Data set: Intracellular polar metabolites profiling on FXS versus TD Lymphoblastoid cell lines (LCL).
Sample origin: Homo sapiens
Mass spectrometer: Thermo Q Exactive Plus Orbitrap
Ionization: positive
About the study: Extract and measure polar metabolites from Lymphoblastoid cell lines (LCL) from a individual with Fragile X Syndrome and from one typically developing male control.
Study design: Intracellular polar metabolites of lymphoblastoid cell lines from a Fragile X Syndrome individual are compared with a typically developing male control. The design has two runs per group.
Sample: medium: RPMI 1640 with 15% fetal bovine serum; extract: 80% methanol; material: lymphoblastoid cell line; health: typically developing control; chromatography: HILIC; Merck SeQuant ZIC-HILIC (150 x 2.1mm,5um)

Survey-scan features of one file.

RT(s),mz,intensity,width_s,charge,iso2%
339,118.713,1.2e5,13,-,-
339,191.150,1.1e5,11,-,-
339,124.059,9.6e4,108,-,-
339,256.175,5.6e4,38,-,-
341,84.045,2.2e5,43,-,-
341,127.123,1.1e5,16,-,-
341,218.175,9.1e4,22,-,-
341,171.145,7.4e4,11,-,-
341,286.237,7.1e4,13,-,-
341,279.231,5.6e4,11,-,-
341,212.164,4.3e4,55,-,-
342,203.175,3.3e5,11,-,-
342,118.045,3.0e5,10,-,-
342,74.072,2.0e5,11,-,-
342,261.110,1.7e5,11,-,-
342,197.165,1.4e5,13,-,-
342,102.055,1.3e5,16,-,-
342,189.074,1.0e5,17,-,-
342,191.175,9.6e4,10,-,-
342,157.079,9.3e4,34,-,-
342,237.180,8.8e4,7,-,-
342,243.185,8.2e4,9,-,-
342,305.157,6.6e4,14,-,-
342,168.138,5.9e4,124,-,-
344,87.093,1.3e5,14,-,-
344,151.058,5.9e4,10,-,-
344,103.087,5.6e4,23,-,-
345,118.074,3.7e5,9,-,-
345,164.092,2.8e5,19,-,-
345,248.149,2.7e5,14,-,-
345,211.069,1.8e5,16,-,-
345,416.373,9.4e4,19,-,-
345,438.379,7.9e4,11,-,-
345,132.081,6.8e4,7,-,-
345,206.067,5.7e4,26,-,-
345,103.076,5.6e4,20,-,-
345,400.244,5.6e4,54,-,-
346,133.072,1.5e5,10,-,-
346,194.022,9.0e4,7,-,-
346,186.149,7.3e4,17,-,-
346,279.093,6.4e4,41,-,-
346,158.081,4.3e4,46,-,-
348,172.060,1.8e5,14,-,-
348,186.124,1.3e5,95,-,-
348,249.061,8.8e4,6,-,-
348,270.217,6.5e4,50,-,-
348,218.211,6.0e4,16,-,-
348,174.112,5.8e4,29,-,-
348,149.071,5.0e4,39,-,-
348,112.040,4.5e4,42,-,-
348,446.167,3.5e4,14,-,-
349,171.076,1.1e5,22,-,-
349,234.144,1.0e5,14,-,-
349,269.211,5.2e4,46,-,-
349,196.097,4.8e4,16,-,-
349,392.148,4.5e4,12,-,-
349,601.334,4.3e4,16,-,-
349,131.053,4.2e4,7,-,-
349,179.126,3.9e4,42,-,-
349,138.066,3.9e4,45,-,-
349,72.045,3.3e4,7,-,-
351,129.066,9.3e4,25,-,-
351,202.107,5.1e4,19,-,-
351,232.190,4.5e4,28,-,-
351,223.128,4.1e4,7,-,-
351,132.066,3.9e4,42,-,-
351,232.004,3.5e4,16,-,-
351,186.160,3.4e4,32,-,-
351,89.060,3.2e4,33,-,-
351,200.237,3.2e4,30,-,-
351,300.201,2.9e4,36,-,-
352,201.087,1.2e5,16,-,-
352,206.025,8.9e4,7,-,-
352,217.105,8.2e4,35,-,-
352,142.159,5.5e4,15,-,-
352,275.146,5.3e4,41,-,-
352,160.901,4.3e4,38,-,-
352,326.378,4.0e4,39,-,-
352,452.394,3.9e4,9,-,-
352,104.096,3.6e4,6,-,-
352,614.483,3.3e4,19,-,-
352,162.091,3.2e4,29,-,-
352,112.095,3.1e4,31,-,-
352,116.127,2.8e4,9,-,-
352,153.102,2.8e4,12,-,-
354,95.061,3.8e5,74,-,-
354,277.199,9.0e4,48,-,-
354,192.138,5.0e4,51,-,-
354,180.138,4.9e4,46,-,-
354,313.175,3.7e4,41,-,-
354,140.107,3.4e4,38,-,-
354,208.133,3.2e4,36,-,-
354,214.006,2.7e4,12,-,-
355,192.024,2.5e5,17,-,-
355,134.118,1.4e5,30,-,-
355,128.071,1.1e5,61,-,-
355,100.051,9.1e4,25,-,-
355,186.076,8.8e4,16,-,-
355,148.060,7.3e4,13,-,-
355,106.050,6.7e4,13,-,-
355,121.040,4.1e4,17,-,-
355,170.129,3.3e4,41,-,-
355,167.118,3.2e4,29,-,-
355,70.066,3.2e4,19,-,-
355,105.070,3.0e4,23,-,-
357,138.055,2.2e5,17,-,-
357,178.086,1.6e5,13,-,-
357,193.143,4.5e4,44,-,-
358,258.108,7.0e4,15,-,-
358,477.162,5.5e4,10,-,-
358,403.111,5.3e4,16,-,-
358,208.118,3.4e4,17,-,-
358,394.352,2.6e4,13,-,-
359,222.097,5.4e4,20,-,-
359,212.084,5.2e4,17,-,-
359,237.185,4.9e4,49,-,-
359,83.086,4.8e4,44,-,-
359,119.016,4.5e4,16,-,-
359,282.048,3.5e4,12,-,-
359,184.133,3.1e4,32,-,-
359,339.264,2.8e4,13,-,-
359,117.066,2.3e4,9,-,-
361,112.051,2.9e5,16,-,-
361,266.074,1.6e5,15,-,-
361,127.087,6.2e4,48,-,-
361,180.102,4.8e4,48,-,-
361,144.066,4.7e4,45,-,-
361,188.055,3.4e4,9,-,-
362,170.118,2.2e5,17,-,-
362,244.092,1.5e5,16,-,-
362,176.092,1.1e5,16,-,-
362,205.082,9.5e4,12,-,-
362,132.077,8.2e4,49,-,-
362,128.082,5.1e4,42,-,-
362,233.914,3.0e4,22,-,-
362,452.394,2.9e4,28,-,-
364,194.102,1.8e5,13,-,-
364,228.098,1.0e5,16,-,-
364,204.087,9.2e4,36,-,-
364,157.061,8.3e4,16,-,-
364,198.112,3.2e4,42,-,-
364,182.118,2.4e4,15,-,-
365,115.123,3.5e5,46,-,-
365,367.143,1.3e5,15,-,-
365,284.134,4.1e4,16,-,-
365,284.294,3.5e4,39,-,-
365,286.958,2.2e4,16,-,-
367,120.066,8.8e4,17,-,-
367,120.972,6.6e4,22,-,-
367,139.087,3.6e4,26,-,-
367,168.077,3.4e4,12,-,-
367,87.056,3.4e4,32,-,-
367,104.112,2.9e4,9,-,-
367,122.060,2.5e4,10,-,-
367,165.102,2.4e4,23,-,-
367,136.950,2.1e4,12,-,-
368,204.134,2.4e5,15,1,-
368,205.118,1.1e5,15,-,-
368,164.143,3.3e4,20,-,-
368,151.087,2.8e4,19,-,-
368,123.117,2.7e4,17,-,-
368,163.033,2.6e4,23,-,-
370,162.112,8.9e4,23,-,-
370,152.107,5.3e4,46,-,-
370,274.057,3.6e4,20,-,-
370,191.103,3.4e4,15,-,-
370,165.070,3.3e4,28,-,-
370,157.133,3.2e4,32,-,-
370,134.096,2.9e4,12,-,-
370,147.113,2.8e4,31,-,-
370,159.157,2.6e4,20,-,-
370,171.138,2.6e4,22,-,-
370,296.051,2.3e4,20,-,-
370,429.278,2.2e4,10,-,-
371,152.057,2.2e5,15,-,-
371,193.118,1.7e5,12,-,-
371,144.927,1.4e5,48,-,-
371,174.039,9.3e4,13,-,-
371,186.112,5.3e4,48,-,-
371,227.086,4.8e4,16,-,-
371,275.091,4.5e4,31,-,-
371,206.102,4.0e4,15,-,-
371,159.100,4.0e4,32,-,-
371,212.033,3.9e4,39,-,-
371,121.105,3.8e4,35,-,-
371,236.149,3.7e4,41,-,-
371,137.071,3.5e4,36,-,-
371,141.102,3.4e4,10,-,-
371,175.148,3.1e4,32,-,-
371,274.910,3.0e4,10,-,-
371,556.441,2.9e4,12,-,-
371,81.070,2.2e4,23,-,-
373,186.944,7.3e4,29,-,-
373,216.975,3.9e4,13,-,-
373,226.936,3.6e4,20,-,-
373,286.105,3.0e4,9,-,-
373,146.154,2.8e4,32,-,-
373,496.421,2.8e4,13,-,-
373,276.108,2.2e4,10,-,-
374,282.119,2.3e5,17,1,-
